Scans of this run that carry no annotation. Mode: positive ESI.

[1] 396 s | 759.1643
ProductMz,Relative intensity
125.0004,3
184.0731,100
185.0765,19
186.0767,4

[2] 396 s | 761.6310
ProductMz,Relative intensity
86.0987,4
125.0005,10
184.0728,100
184.8567,4
184.9624,7
185.0752,41
496.3396,3
497.3434,4
578.5189,3
759.1497,20

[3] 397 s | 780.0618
ProductMz,Relative intensity
124.9974,1
184.0731,16
445.2724,1
478.3306,6
479.3299,3
504.3431,7
505.3498,4
526.3198,1
577.5203,3
578.5149,2
596.5308,1
638.4233,1
638.9323,1
639.5265,1
651.4490,1
651.9407,4
666.2845,1
667.2794,1
720.5320,1
739.4494,1
760.5784,2
761.5781,2
765.4824,1
780.0587,100

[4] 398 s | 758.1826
ProductMz,Relative intensity
124.9999,3
184.0728,100
185.0760,8
740.6155,2

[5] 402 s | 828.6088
ProductMz,Relative intensity
184.0731,14
770.6011,18
786.5967,1
828.6084,100

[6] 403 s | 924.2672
ProductMz,Relative intensity
184.0676,1
221.0797,1
223.0604,1
266.9941,2
281.0499,5
297.0879,2
341.0179,4
355.0698,21
371.1002,24
415.0429,1
429.0874,21
445.1147,12
503.1016,1
507.3645,1
519.1201,1
519.1351,3
593.1265,1
646.6033,1
651.1674,1
836.5896,1
836.6197,4
837.6141,1
889.2296,13
924.2646,100

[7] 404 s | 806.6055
ProductMz,Relative intensity
184.0723,18
502.3310,1
506.3627,1
747.5401,1
748.6087,1
786.5966,13
804.0153,1
806.5976,100

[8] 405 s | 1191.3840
ProductMz,Relative intensity
184.0735,7
786.5997,100
787.6039,8
788.6088,2
808.5809,10
809.5847,10
810.5993,55
1191.3892,9

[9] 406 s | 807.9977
ProductMz,Relative intensity
184.0729,42
185.0767,4
625.5106,2
749.5106,4
786.6011,71
787.6031,100
788.6064,35

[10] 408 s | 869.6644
ProductMz,Relative intensity
184.0730,17
786.5997,100
810.5977,5
811.6027,62
869.6583,26

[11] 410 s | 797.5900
ProductMz,Relative intensity
184.0728,100
185.0757,15
625.5138,7
749.5071,10
786.5984,73
795.0636,3

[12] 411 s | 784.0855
ProductMz,Relative intensity
125.0001,2
184.0732,100
185.0767,8
604.5297,2
758.6144,2
759.5621,2
765.5805,2
774.6057,2
775.6144,2
776.6044,6
780.5988,4

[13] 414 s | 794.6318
ProductMz,Relative intensity
184.0729,100
554.3602,4
653.5486,81
792.0547,3

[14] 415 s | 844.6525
ProductMz,Relative intensity
184.0732,12
786.5996,100

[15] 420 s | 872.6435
ProductMz,Relative intensity
184.0737,14
813.6172,9
814.6224,74
872.6538,100

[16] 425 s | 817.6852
ProductMz,Relative intensity
184.0735,32
758.5184,5
759.6367,100
817.6785,83

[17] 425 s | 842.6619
ProductMz,Relative intensity
184.0725,10
657.5800,2
659.5274,1
662.6066,1
680.6152,2
782.6213,5
783.5273,4
784.5858,3
784.6227,1
786.5986,39
825.4569,1
842.6523,100

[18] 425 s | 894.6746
ProductMz,Relative intensity
184.0726,13
552.5288,1
762.5997,5
763.6008,20
794.6075,1
796.6208,2
835.5094,2
835.5758,1
836.6204,30
838.6141,1
876.6804,46
894.6865,100

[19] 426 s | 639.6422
ProductMz,Relative intensity
88.1130,29
252.2688,1
264.2701,6
282.2788,3
335.1756,1
453.1059,2
510.1881,3
516.5188,2
534.5240,19
534.5523,1
552.5319,10
566.2517,2
566.2732,1
622.2715,1
622.3099,10
622.3828,1
622.4109,2
639.6367,100

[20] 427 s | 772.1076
ProductMz,Relative intensity
124.9999,2
184.0728,100
185.0757,3
598.5554,2
629.5578,3
630.5549,26
631.5574,18
722.5458,3
759.6422,10
762.5980,15
763.6028,5
772.1088,9

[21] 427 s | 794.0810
ProductMz,Relative intensity
184.0724,17
653.5488,100
735.5353,10

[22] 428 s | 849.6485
ProductMz,Relative intensity
184.0733,14
185.0772,2
762.5941,26
790.6213,4
790.6605,1
791.6242,28
838.6354,1
849.6554,100

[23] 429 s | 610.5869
ProductMz,Relative intensity
59.0637,6
311.2598,4
312.2613,6
313.2680,5
314.2740,2
337.2731,4
338.2771,5
339.2847,4
369.3511,8
573.4960,3
574.4969,3
575.4929,100
593.5066,10
610.5865,36

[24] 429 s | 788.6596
ProductMz,Relative intensity
86.0992,4
125.0009,8
184.0731,100
184.8569,3
184.9628,5
185.1683,5
504.3445,3
524.3708,8
605.5491,3
786.0899,20

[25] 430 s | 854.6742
ProductMz,Relative intensity
184.0736,10
794.6213,2
796.6185,100
854.6697,26

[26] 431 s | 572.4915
ProductMz,Relative intensity
57.0757,2
299.2209,5
300.2472,5
327.2609,6
355.2881,64
355.3316,6
383.3168,10
411.3404,25
439.3856,11
495.4478,2
537.4622,33
572.4872,100

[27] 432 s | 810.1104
ProductMz,Relative intensity
146.9848,5
184.0732,100
185.0767,5
605.5532,8
624.5537,8
624.5741,4
626.5867,7
627.5249,39
650.6010,9
651.5803,13
722.5543,4
748.5790,7
749.5585,14
749.5781,5
750.5623,7
751.5079,40
751.5480,16
774.5800,27
775.5497,16
785.6183,23
785.6447,16
785.6799,10
786.6465,41
786.6681,13
788.6176,4
807.6089,13
807.6395,42
810.1204,22

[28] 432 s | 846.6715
ProductMz,Relative intensity
184.0737,14
788.6128,100

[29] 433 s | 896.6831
ProductMz,Relative intensity
184.0733,12
838.6305,100

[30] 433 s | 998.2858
ProductMz,Relative intensity
147.0663,1
221.0919,2
223.0620,3
266.9861,3
281.0479,6
297.0803,2
341.0168,9
355.0698,20
371.0997,19
429.0895,20
445.1220,21
503.1091,10
519.1289,6
593.1600,2
741.1848,2
810.6096,2
921.6107,5
921.6349,7
963.2416,13
998.2813,100

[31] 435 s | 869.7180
ProductMz,Relative intensity
184.0729,16
811.6658,100
813.6189,2
869.7103,28

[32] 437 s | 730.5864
ProductMz,Relative intensity
337.2734,13
338.2761,21
339.2814,13
392.2922,6
393.2954,11
394.2957,6
588.5405,2
589.5530,100

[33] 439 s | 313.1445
ProductMz,Relative intensity
57.0722,4
59.0648,6
84.0837,5
91.0553,70
93.0690,2
121.0312,5
121.0599,2
147.1188,3
149.0238,100
170.0836,3
205.0857,21
205.0967,5
239.0634,2
254.1475,7
257.2462,3
277.2125,10
278.2211,14
295.1852,5
296.1912,4
296.2163,7
296.2339,7
296.2579,2
313.1459,49

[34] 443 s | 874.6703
ProductMz,Relative intensity
184.0729,11
773.6548,1
815.6312,1
816.6374,13
874.6672,100

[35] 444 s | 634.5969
ProductMz,Relative intensity
239.1482,2
243.2106,3
261.2209,5
313.2741,3
335.2566,8
337.2725,15
339.2895,23
599.5016,100
617.5125,35

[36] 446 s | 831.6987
ProductMz,Relative intensity
184.0733,20
772.6212,1
773.6451,46
831.6865,100

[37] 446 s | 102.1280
ProductMz,Relative intensity
57.0738,1
58.0697,11
60.0487,53
60.0853,19
61.0702,1
72.0826,2
74.1001,8
84.0829,1
102.1296,100

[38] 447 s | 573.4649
ProductMz,Relative intensity
59.0645,21
59.0876,1
205.0780,3
299.2614,3
300.2583,5
313.2775,1
314.2770,7
327.2974,3
370.3500,2
384.3228,1
538.4871,13
573.4631,100

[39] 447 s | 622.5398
ProductMz,Relative intensity
323.2570,2
325.2740,10
327.2839,5
337.2715,11
587.4982,100
605.5090,9
605.5358,3
622.5374,39

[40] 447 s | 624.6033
ProductMz,Relative intensity
59.0642,11
109.1034,1
245.2247,2
300.2491,2
326.2653,1
327.2496,22
338.2600,1
339.2757,1
369.3369,1
379.2757,5
407.2979,5
407.3172,3
409.3299,5
435.3316,4
435.3502,2
463.3665,2
491.4057,13
519.4260,1
519.4428,5
547.4825,2
548.5476,6
575.5216,2
589.4747,2
589.5118,21
589.5335,6
589.5544,2
589.5688,1
589.5921,1
606.5939,3
607.3892,3
607.4997,6
607.5292,6
624.6068,100

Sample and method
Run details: run type: pooled QC
Dataset: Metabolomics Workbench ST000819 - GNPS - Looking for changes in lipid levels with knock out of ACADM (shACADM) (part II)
